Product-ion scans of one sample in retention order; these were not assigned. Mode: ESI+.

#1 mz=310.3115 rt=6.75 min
310.3143 (999), 101.0751 (460), 183.1545 (355), 266.2837 (319), 111.1139 (264), 212.2066 (239), 183.1734 (235), 234.1982 (235), 157.1559 (232), 170.1419 (224), 114.0942 (221), 240.1258 (221), 293.2758 (221), 137.1332 (214), 125.1345 (210), 226.2197 (210), 268.3071 (210), 81.0706 (206)

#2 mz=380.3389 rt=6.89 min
363.3145 (999), 195.1249 (763), 321.2425 (571), 364.3127 (534), 343.2093 (484), 221.1556 (465), 361.3224 (447), 321.8380 (434), 135.0502 (422), 303.2153 (403), 179.1246 (397), 321.1642 (385), 133.0879 (379), 105.0695 (366), 102.0709 (360), 177.1106 (360), 197.1573 (360), 241.1371 (354)

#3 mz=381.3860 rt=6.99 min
381.3843 (999), 379.3365 (290), 323.3102 (242), 213.0674 (196), 364.3145 (188), 238.1086 (185), 339.1273 (185), 363.3394 (182), 283.2805 (165), 125.0330 (159), 177.1317 (159), 232.1577 (159), 367.3104 (157), 214.1862 (154), 149.0237 (151), 215.1475 (151), 237.0606 (151), 195.1374 (148)

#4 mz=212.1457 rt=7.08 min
212.1467 (999), 170.0963 (310), 121.1056 (211), 106.9986 (152), 210.1390 (136), 190.9894 (127), 120.0773 (116), 83.9169 (106), 196.1286 (106), 133.0850 (104), 126.0652 (97), 195.1187 (97), 135.1065 (93), 167.1072 (79), 194.9526 (72), 170.1200 (25), 87.0195 (11)

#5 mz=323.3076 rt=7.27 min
323.3083 (999), 225.1955 (169), 281.3056 (160), 321.2865 (143), 280.3037 (123), 157.1362 (112), 239.2181 (112), 155.1165 (109), 210.0807 (107), 179.1767 (106), 183.1462 (101), 183.2140 (101), 251.2652 (99), 197.1651 (97), 157.1188 (92), 263.2141 (92), 95.0822 (90), 169.1367 (90)

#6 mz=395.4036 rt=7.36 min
395.4073 (999), 85.1012 (215), 362.3300 (195), 380.3741 (185), 348.3217 (182), 287.2678 (178), 372.2172 (172), 379.3278 (172), 129.0922 (168), 235.1645 (165), 348.9788 (161), 378.3552 (161), 252.2418 (158), 355.1264 (158), 149.0196 (151), 311.9580 (151), 354.3026 (151), 393.3920 (151)

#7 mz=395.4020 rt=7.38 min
395.4027 (999), 375.3302 (359), 206.2228 (316), 372.8346 (311), 391.2650 (311), 165.0927 (307), 284.2997 (290), 353.2862 (290), 114.0881 (272), 252.2289 (272), 195.1271 (268), 333.3217 (264), 316.1328 (251), 205.0881 (242), 393.3481 (238), 117.0914 (229), 378.3522 (229), 156.1311 (225)

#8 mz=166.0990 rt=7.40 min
166.0993 (999), 124.0889 (547), 149.0995 (213), 125.0879 (195), 82.0259 (176), 126.1497 (176), 125.0700 (173), 123.0891 (169), 148.0864 (162), 150.0697 (136), 107.0271 (18), 117.1300 (18)

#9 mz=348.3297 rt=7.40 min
313.2770 (999), 247.2489 (751), 333.3113 (631), 183.1527 (511), 151.1042 (503), 136.0738 (496), 113.0710 (458), 179.0958 (458), 96.0794 (451), 258.2447 (443), 309.1546 (443), 291.2016 (436), 137.1381 (428), 180.1457 (421), 281.9578 (413), 95.0861 (406), 97.1013 (406), 99.0863 (398)

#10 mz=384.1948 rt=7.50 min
384.1956 (999), 178.1337 (362), 131.0896 (349), 179.1860 (335), 338.3405 (330), 121.1007 (288), 382.2603 (279), 224.0867 (270), 297.1566 (270), 164.9341 (260), 99.0604 (256), 219.1764 (256), 345.2956 (256), 173.1328 (251), 143.0132 (242), 355.3164 (242), 249.0744 (237), 255.2465 (237)

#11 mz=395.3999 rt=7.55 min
395.4005 (999), 393.3464 (398), 353.2863 (328), 195.1263 (197), 107.0843 (194), 210.1953 (191), 367.3751 (182), 335.2682 (170), 343.1113 (161), 350.3093 (161), 347.2076 (149), 354.2896 (149), 376.3038 (149), 121.1026 (146), 377.3239 (146), 82.9484 (140), 222.1085 (137), 334.3042 (137)

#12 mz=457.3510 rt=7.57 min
457.3508 (999), 455.2747 (58), 455.3359 (57), 449.4753 (54), 277.0941 (53), 455.7564 (52), 329.1697 (49), 236.0668 (45), 365.0545 (45), 371.1730 (45), 398.2516 (44), 126.0310 (43), 455.3676 (41), 214.0961 (40), 426.1479 (39), 410.3561 (38), 256.1300 (37), 237.1832 (35)

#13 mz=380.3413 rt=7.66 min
378.3400 (999), 367.7845 (938), 95.0842 (926), 253.7849 (889), 140.1087 (804), 82.9451 (792), 111.1323 (792), 368.3033 (792), 337.3144 (767), 363.3534 (767), 237.2054 (743), 366.8243 (743), 378.2673 (743), 165.1337 (731), 111.0799 (707), 116.1060 (707), 371.2892 (707), 186.1132 (695)

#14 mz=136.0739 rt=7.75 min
136.0745 (999), 117.9598 (176)

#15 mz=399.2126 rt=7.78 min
399.2129 (999), 374.2058 (154), 251.1466 (113), 333.1827 (110), 253.2716 (108), 381.3449 (101), 351.1815 (99), 350.3422 (94), 339.2576 (93), 185.0403 (91), 344.3211 (91), 360.3265 (89), 364.1706 (87), 243.0803 (86), 338.3193 (86), 351.3393 (86), 369.3105 (86), 161.9982 (84)

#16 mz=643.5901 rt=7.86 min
643.5883 (999), 391.3070 (452), 121.0142 (410), 137.0109 (356), 171.0182 (316), 393.3172 (193), 138.0089 (190), 153.0052 (187), 392.3096 (163), 155.0230 (153), 373.2992 (122), 172.0199 (116), 122.0140 (96), 376.3127 (90), 156.0241 (88), 407.3028 (87), 389.2928 (81), 389.7873 (80)

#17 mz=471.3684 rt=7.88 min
471.3685 (999), 469.3781 (395), 412.3975 (84), 142.9397 (81), 334.9672 (81), 219.1795 (80), 232.9649 (79), 469.3159 (79), 430.3290 (77), 363.1623 (76), 139.0398 (72), 82.9432 (71), 223.0999 (71), 302.2094 (70), 424.3326 (70), 429.2491 (67), 406.4076 (66), 140.8980 (65)

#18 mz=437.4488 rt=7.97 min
437.4477 (999), 406.3358 (525), 341.2107 (244), 407.3323 (230), 358.3184 (207), 80.9457 (204), 395.2228 (187), 365.3603 (184), 107.9715 (178), 293.1783 (172), 376.3242 (172), 187.0341 (164), 397.2724 (164), 154.0609 (158), 231.1725 (155), 239.2310 (155), 111.0822 (152), 391.3404 (152)

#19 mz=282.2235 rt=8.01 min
282.2253 (999), 211.1398 (91), 195.1215 (90), 95.0881 (86), 149.1360 (79), 134.1056 (78), 200.1388 (77), 172.1144 (75), 191.1813 (75), 240.2754 (70), 247.2501 (67), 274.1310 (66), 134.0933 (64), 125.0957 (61), 143.1063 (61), 196.1159 (61), 121.0944 (57), 134.0987 (57)

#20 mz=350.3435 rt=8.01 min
350.3452 (999), 308.3303 (213), 321.3232 (134), 315.1861 (123), 315.2708 (123), 317.0809 (121), 318.2431 (119), 309.2107 (112), 333.3284 (112), 191.1758 (110), 322.3243 (108), 165.1617 (101), 316.1611 (97), 97.1023 (92), 258.1681 (92), 304.3043 (92), 308.1593 (92), 348.2990 (90)

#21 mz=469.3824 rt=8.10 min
469.3810 (999), 287.1689 (371), 189.0188 (321), 426.2227 (306), 167.0402 (301), 128.1610 (296), 353.2594 (296), 221.2305 (281), 369.1512 (281), 423.1754 (276), 425.2926 (271), 297.1302 (261), 140.0406 (236), 196.1034 (231), 388.2199 (231), 425.2229 (221), 381.2549 (216), 321.3475 (206)

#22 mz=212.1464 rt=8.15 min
212.1445 (999), 119.0577 (125), 171.0965 (125), 140.0362 (120), 153.1007 (120), 130.0815 (113), 120.0621 (110), 195.0888 (100), 170.0968 (95), 186.0893 (93), 120.0839 (90), 103.9076 (13)

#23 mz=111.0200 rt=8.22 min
100.0129 (999), 109.0152 (791), 111.0193 (749), 92.0477 (500), 100.0347 (236)

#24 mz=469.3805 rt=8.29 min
467.3716 (999), 469.3787 (645), 465.2630 (153), 445.3297 (134), 128.1404 (130), 466.5676 (122), 179.9961 (114), 133.0845 (112), 212.0563 (110), 467.4767 (110), 191.9516 (105), 424.7340 (105), 195.0546 (101), 186.0831 (97), 109.0211 (95), 240.1568 (93), 391.3864 (89), 466.4889 (89)

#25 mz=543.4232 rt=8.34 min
543.4247 (999), 525.4182 (223), 541.4180 (187), 524.9132 (158), 219.1733 (143), 233.0677 (140), 163.1159 (132), 171.1502 (132), 390.2186 (132), 133.0867 (129), 135.0018 (129), 210.0947 (129), 252.9808 (129), 155.0519 (127), 275.2737 (127), 378.2662 (127), 214.0643 (125), 321.0469 (120)

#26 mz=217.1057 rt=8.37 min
217.1051 (999), 177.1264 (304), 175.0989 (183), 133.9342 (179), 90.9726 (164), 173.1455 (135), 176.0827 (135), 175.1185 (72)

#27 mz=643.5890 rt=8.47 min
643.5859 (999), 121.0128 (580), 137.0090 (493), 153.0014 (429), 171.0155 (429), 313.1858 (368), 391.3045 (348), 178.0537 (300), 155.0170 (280), 122.0144 (253), 393.3703 (246), 392.3101 (236), 504.5823 (230), 438.3120 (203), 625.4426 (199), 641.3617 (196), 109.0728 (179), 325.1454 (179)

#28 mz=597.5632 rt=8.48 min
597.5653 (999), 370.0857 (218), 577.7839 (178), 274.1760 (173), 595.9352 (154), 167.1010 (151), 265.1651 (151), 515.8768 (151), 587.4076 (144), 403.3061 (141), 87.0394 (138), 219.1746 (138), 178.1147 (135), 117.0909 (133), 161.1184 (133), 579.5433 (133), 117.0371 (128), 184.8939 (128)

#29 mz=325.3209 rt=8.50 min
325.3226 (999), 285.2772 (955), 286.2806 (274), 123.1148 (240), 83.0859 (236), 247.2443 (219), 267.2699 (219), 285.3179 (219), 199.1764 (212), 185.1584 (209), 202.9965 (188), 265.2519 (181), 95.0816 (175), 129.0890 (168), 143.0293 (161), 85.0969 (150), 135.1168 (147), 281.1855 (147)

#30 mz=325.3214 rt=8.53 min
325.3250 (999), 284.2918 (532), 93.0683 (332), 185.1744 (291), 109.1035 (246), 267.2690 (242), 170.1987 (237), 284.3243 (217), 221.2285 (213), 226.1317 (213), 303.2891 (213), 111.0790 (205), 282.2730 (188), 285.2808 (184), 175.0704 (172), 238.1568 (172), 259.9004 (172), 289.1419 (168)

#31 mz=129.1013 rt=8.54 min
129.1034 (999), 88.0771 (167), 87.0538 (164)

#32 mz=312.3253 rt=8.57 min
312.3244 (999), 153.1335 (89), 275.2757 (84), 290.0284 (77), 95.0854 (76), 268.3041 (76), 96.0885 (72), 116.1394 (72), 256.2658 (72), 234.1910 (69), 130.1278 (68), 131.0639 (68), 271.1219 (68), 275.9919 (66), 241.2288 (65), 293.9523 (65), 295.1397 (65), 123.1169 (64)

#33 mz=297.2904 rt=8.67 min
297.2910 (999), 295.2770 (254), 184.8918 (210), 183.0733 (205), 230.0869 (197), 185.1694 (193), 279.1359 (185), 257.2463 (177), 282.1868 (169), 162.9073 (157), 255.1123 (157), 202.1365 (149), 263.2355 (149), 191.1693 (141), 279.2388 (141), 125.0950 (125), 197.0079 (125), 280.2597 (101)

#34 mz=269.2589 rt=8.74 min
269.2587 (999), 172.0980 (456), 111.1151 (376), 249.0927 (289), 97.0971 (222), 135.0016 (205), 225.0754 (201), 132.9887 (192), 208.0931 (188), 230.1264 (188), 124.0832 (184), 211.2025 (171), 186.0988 (146), 173.1533 (142), 98.9830 (100), 260.9602 (79), 183.2349 (67), 261.1240 (63)

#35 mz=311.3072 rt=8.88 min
311.3087 (999), 131.0873 (183), 213.1170 (174), 246.0119 (168), 181.0484 (165), 113.0771 (156), 255.1543 (156), 294.2538 (147), 295.2198 (147), 271.1724 (141), 199.1772 (138), 293.1090 (138), 295.1378 (126), 170.9656 (123), 114.1346 (120), 194.1170 (117), 153.1613 (114), 184.2108 (111)

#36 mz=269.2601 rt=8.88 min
122.0696 (999), 132.9881 (948), 158.1570 (948), 187.1149 (881), 133.0890 (830), 139.1451 (830), 226.2600 (813), 217.1295 (796), 135.0007 (745), 234.9839 (695), 101.0597 (678), 197.1704 (678), 254.1517 (627), 209.2196 (610), 175.0924 (593), 213.0764 (593), 89.0581 (508), 139.9860 (491)

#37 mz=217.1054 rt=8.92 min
217.1066 (999), 146.0896 (221), 82.9467 (216), 90.9765 (216), 118.0612 (204), 150.0840 (204), 158.0869 (200), 80.9471 (175), 199.1771 (162), 176.0882 (121), 137.1005 (117), 97.8982 (21), 172.0357 (21), 176.9388 (21)

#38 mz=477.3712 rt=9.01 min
475.3980 (999), 462.4831 (842), 302.2226 (694), 127.1540 (666), 217.0503 (620), 123.1196 (611), 315.3052 (592), 261.2046 (564), 294.9464 (546), 177.1239 (527), 128.9562 (500), 280.1739 (500), 235.0234 (490), 461.4234 (462), 117.0910 (453), 267.1440 (453), 121.0109 (435), 349.1259 (407)

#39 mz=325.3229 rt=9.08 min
325.3223 (999), 90.9792 (291), 125.1331 (151), 218.8760 (144), 293.1769 (144), 243.9393 (140), 111.1143 (138), 217.1645 (124), 286.2801 (122), 323.3213 (120), 245.9276 (115), 270.1157 (111), 309.2237 (111), 158.9655 (91), 281.2610 (91), 309.2796 (91), 199.2219 (84), 116.9060 (80)

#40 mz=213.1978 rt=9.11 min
213.2007 (999), 141.1078 (365), 196.1721 (365), 82.9448 (359), 195.0875 (335), 195.1237 (335), 120.9912 (298), 93.0591 (274), 99.1137 (268), 134.1023 (268), 169.0885 (250), 94.0630 (244), 133.0889 (201), 168.0817 (164), 119.0613 (152), 135.1057 (110), 148.1755 (30)

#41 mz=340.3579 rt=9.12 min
340.3582 (999), 97.1023 (66), 338.3565 (48), 156.1355 (40), 89.0655 (38), 199.0451 (38), 298.1371 (37), 251.1273 (36), 149.1355 (36), 195.1014 (35), 206.8994 (35), 254.1040 (34), 80.9488 (33), 170.1605 (32), 198.0618 (32), 338.2777 (32), 236.2318 (31), 323.3055 (31)

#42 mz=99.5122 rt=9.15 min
80.9367 (999), 87.6917 (634)

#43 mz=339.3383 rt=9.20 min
339.3375 (999), 184.9012 (215), 111.1130 (189), 93.0859 (180), 337.1041 (165), 169.1893 (162), 83.0843 (153), 337.1385 (153), 111.0774 (150), 299.1609 (150), 97.1010 (141), 209.2337 (139), 245.0210 (136), 298.1852 (136), 215.0892 (130), 100.0740 (127), 102.0889 (127), 206.1907 (127)

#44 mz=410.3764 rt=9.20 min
410.3772 (999), 376.3244 (480), 377.3247 (374), 216.9242 (340), 251.1839 (272), 408.3205 (264), 133.1003 (259), 185.8928 (259), 348.3215 (255), 353.2277 (242), 158.9629 (234), 197.2316 (234), 297.1972 (230), 242.0054 (225), 142.1228 (221), 333.3216 (221), 151.1477 (217), 219.0112 (213)

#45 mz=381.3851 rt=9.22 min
381.3842 (999), 340.3610 (350), 338.3473 (303), 163.1462 (198), 379.3902 (198), 151.1477 (186), 109.1019 (179), 262.1114 (179), 379.2215 (164), 363.2295 (158), 236.0851 (155), 241.2305 (152), 341.3680 (148), 353.2277 (148), 166.9725 (145), 173.1220 (145), 210.9975 (145), 264.9030 (142)

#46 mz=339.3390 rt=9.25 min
339.3365 (999), 337.2407 (287), 114.1365 (263), 155.1433 (256), 337.3120 (256), 115.0880 (252), 110.9957 (228), 175.0343 (228), 221.2264 (228), 281.2196 (228), 93.0552 (224), 163.1513 (205), 184.9020 (197), 321.3137 (197), 255.1317 (193), 127.0867 (189), 211.2256 (189), 97.1049 (185)

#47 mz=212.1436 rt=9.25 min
212.1436 (999), 120.0874 (220), 170.1026 (168), 89.0636 (123), 155.1235 (108), 172.1137 (103), 197.1255 (90), 155.0443 (81), 195.1291 (79), 137.9958 (76), 151.1477 (76), 169.0703 (72), 94.0649 (54), 205.8682 (11)

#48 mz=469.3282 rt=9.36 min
469.3320 (999), 467.5053 (224), 224.0832 (159), 431.3750 (156), 467.8167 (154), 401.3121 (150), 143.0748 (147), 354.3457 (143), 202.9942 (136), 300.8999 (131), 467.3821 (129), 467.5674 (125), 467.5309 (118), 367.7638 (113), 184.8902 (111), 200.9428 (111), 141.0912 (109), 266.8610 (109)

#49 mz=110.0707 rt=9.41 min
110.0729 (999), 99.5112 (661), 90.5029 (312), 97.0109 (270), 101.1668 (198), 108.5169 (177), 107.2387 (151), 99.5436 (83), 76.5645 (26)

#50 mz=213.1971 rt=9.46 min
213.1987 (999), 130.0866 (675), 131.0324 (592), 114.1088 (573), 154.0580 (500), 140.0445 (490), 152.1072 (416), 195.0845 (407), 155.0491 (398), 170.0981 (398), 195.1203 (398), 143.9894 (240), 170.1940 (231), 196.1217 (203), 169.0960 (194), 197.1337 (166)

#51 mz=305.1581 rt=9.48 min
305.1576 (999), 238.9467 (174), 90.9782 (168), 200.8695 (165), 303.1249 (159), 234.8919 (153), 292.2071 (153), 96.9188 (150), 247.1010 (135), 248.1490 (132), 300.3586 (120), 236.9226 (111), 190.1619 (105), 288.2679 (102), 172.1423 (99), 239.1035 (99), 190.1427 (96), 261.1978 (87)

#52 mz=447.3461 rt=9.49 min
149.0237 (999), 141.1673 (397), 128.9514 (370), 447.3446 (315), 226.9547 (299), 296.8817 (268), 167.0308 (260), 311.9352 (232), 338.1209 (220), 342.7797 (220), 439.2487 (216), 80.9487 (212), 269.2436 (205), 276.0389 (205), 189.0613 (197), 99.1116 (185), 211.1706 (185), 142.1677 (181)

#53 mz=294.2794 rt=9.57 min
294.2827 (999), 226.9501 (934), 90.9755 (451), 158.9928 (404), 119.9588 (325), 115.9619 (214), 157.0807 (190), 158.9639 (186), 265.2588 (181), 159.9619 (177), 235.2424 (172), 170.1525 (158), 237.1123 (144), 265.2814 (135), 107.9976 (102), 159.9318 (88), 161.1132 (88), 161.2091 (74)

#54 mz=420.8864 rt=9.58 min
376.3226 (999), 216.9240 (746), 226.9525 (517), 143.8271 (442), 109.1038 (436), 158.9602 (413), 377.3281 (385), 353.2011 (379), 223.1911 (344), 132.9877 (339), 171.1394 (304), 195.1261 (304), 218.9205 (304), 89.0635 (299), 190.9688 (293), 350.3394 (293), 135.0015 (287), 185.1371 (287)

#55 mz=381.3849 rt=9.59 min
381.3838 (999), 143.1246 (279), 80.9451 (263), 121.1003 (247), 159.1207 (243), 109.1017 (235), 136.0755 (230), 177.1606 (230), 199.1907 (226), 273.1134 (226), 161.0022 (218), 167.0571 (214), 335.3043 (214), 379.3294 (214), 178.1225 (202), 320.3304 (194), 99.1135 (186), 256.0627 (186)

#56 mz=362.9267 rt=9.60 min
361.1542 (999), 90.9757 (740), 220.2101 (620), 361.2764 (518), 158.9674 (509), 348.2824 (500), 278.2034 (490), 345.3057 (453), 226.9557 (444), 161.0173 (435), 82.9465 (426), 222.1290 (426), 254.8933 (398), 324.2316 (389), 361.1836 (389), 107.9646 (370), 135.0107 (351), 227.9540 (351)

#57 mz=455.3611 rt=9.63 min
455.3622 (999), 453.4091 (390), 388.9462 (384), 453.7544 (379), 254.0243 (329), 423.2954 (324), 155.1208 (318), 271.9744 (302), 258.1924 (296), 341.1031 (296), 198.9550 (280), 372.1823 (280), 165.9258 (274), 193.1951 (274), 453.3649 (274), 252.9987 (263), 317.9189 (252), 390.2098 (252)

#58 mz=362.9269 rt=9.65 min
226.9532 (999), 361.1501 (748), 90.9771 (722), 158.9640 (702), 303.9630 (425), 320.3055 (393), 322.1549 (393), 361.2319 (393), 141.1076 (380), 192.1740 (361), 348.3380 (322), 135.0061 (309), 139.0720 (297), 277.1167 (297), 155.1183 (271), 176.9701 (271), 212.2553 (264), 300.2344 (258)

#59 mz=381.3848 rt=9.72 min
381.3869 (999), 338.3398 (439), 341.8782 (305), 80.9469 (301), 265.1518 (282), 258.0677 (254), 379.2596 (245), 379.3750 (240), 296.9945 (231), 264.1136 (227), 227.2094 (222), 107.9666 (217), 379.2278 (208), 255.0583 (204), 198.0642 (199), 337.3168 (199), 379.3215 (190), 168.1304 (185)

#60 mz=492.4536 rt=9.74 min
265.1933 (999), 158.9641 (903), 323.1440 (867), 90.9781 (842), 251.1753 (819), 153.1067 (806), 346.3112 (746), 286.9560 (734), 350.2664 (734), 113.1339 (722), 127.1492 (710), 218.9284 (710), 354.3639 (698), 352.8871 (674), 447.2304 (674), 99.1135 (626), 195.2343 (626), 224.0621 (614)

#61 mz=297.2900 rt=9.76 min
297.2917 (999), 295.2804 (475), 158.9601 (410), 184.8907 (360), 253.2294 (344), 163.0012 (328), 161.0208 (317), 226.9492 (284), 170.0460 (279), 239.1401 (246), 225.1198 (240), 90.9762 (235), 213.2034 (224), 167.1830 (207), 198.2181 (207), 252.8638 (197), 254.2904 (197), 257.0849 (197)

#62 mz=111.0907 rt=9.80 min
111.0927 (999), 95.0623 (250), 89.9230 (26)

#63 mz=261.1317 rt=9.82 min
261.1309 (999), 220.1863 (114), 162.0962 (94), 90.9762 (91), 221.1255 (91), 129.0123 (85), 180.8740 (85), 192.1050 (82), 175.1155 (80), 132.9853 (78), 178.0985 (78), 148.0929 (76), 184.0996 (74), 191.9011 (69), 215.1558 (63), 243.0855 (54), 220.0477 (27), 163.8094 (9)

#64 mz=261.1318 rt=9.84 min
261.1316 (999), 183.0893 (119), 204.1512 (106), 214.9109 (102), 259.2155 (95), 189.0912 (89), 238.0038 (78), 233.1125 (74), 90.9743 (67), 256.9828 (63), 246.2576 (59), 212.0872 (11)

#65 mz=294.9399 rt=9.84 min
226.9527 (999), 158.9634 (646), 90.9766 (410), 184.8989 (205), 97.1033 (200), 154.1738 (170), 182.2000 (145), 95.0846 (140), 167.0390 (140), 227.9536 (134), 266.2536 (134), 127.1469 (123), 265.2521 (123), 197.1223 (120), 201.1258 (115), 210.1805 (110), 278.2496 (110), 125.1328 (101)

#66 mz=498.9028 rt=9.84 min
158.9646 (999), 226.9535 (793), 362.9391 (399), 455.3667 (346), 253.0934 (331), 434.0551 (307), 224.0720 (303), 362.9787 (298), 384.8905 (288), 360.8757 (279), 90.9762 (274), 306.8988 (269), 455.2122 (264), 255.2106 (240), 496.3620 (240), 475.4193 (235), 476.3735 (235), 496.5791 (226)

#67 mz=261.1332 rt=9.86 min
261.1296 (999), 161.0827 (130), 184.1049 (128), 158.9625 (102), 126.0374 (100), 177.1261 (82), 245.2197 (82), 203.1185 (70), 176.1141 (64), 195.0787 (64), 192.1022 (52), 244.8836 (40), 138.9336 (10), 229.7853 (10)

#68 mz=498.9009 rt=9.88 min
226.9516 (999), 158.9654 (275), 476.4194 (234), 455.3756 (215), 441.3131 (189), 140.0396 (179), 149.0186 (179), 158.9901 (176), 463.2774 (176), 252.8720 (173), 268.2980 (170), 161.0197 (157), 457.3865 (157), 199.0923 (154), 363.9353 (147), 294.9694 (144), 435.1824 (144), 184.8935 (141)

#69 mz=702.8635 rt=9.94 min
226.9527 (999), 430.9113 (673), 362.9298 (404), 566.8928 (237), 456.1160 (217), 498.9025 (217), 90.9781 (199), 232.0936 (179), 223.1285 (170), 294.9359 (170), 679.4638 (170), 633.9426 (167), 635.4352 (167), 639.8079 (156), 700.5464 (156), 175.1418 (150), 634.0927 (150), 700.8832 (147)

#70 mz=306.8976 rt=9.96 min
249.1320 (999), 183.1248 (751), 284.8860 (575), 305.1591 (539), 179.8699 (424), 163.0823 (406), 192.9104 (406), 165.0841 (400), 247.1943 (394), 124.0387 (375), 304.3649 (351), 265.0060 (345), 165.1173 (327), 250.9407 (327), 160.9792 (321), 266.8767 (315), 283.0523 (309), 124.0852 (303)

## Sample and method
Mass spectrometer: maXis
Run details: method: C18 reversed-phase, positive mode, maXis; run type: blank
Dataset: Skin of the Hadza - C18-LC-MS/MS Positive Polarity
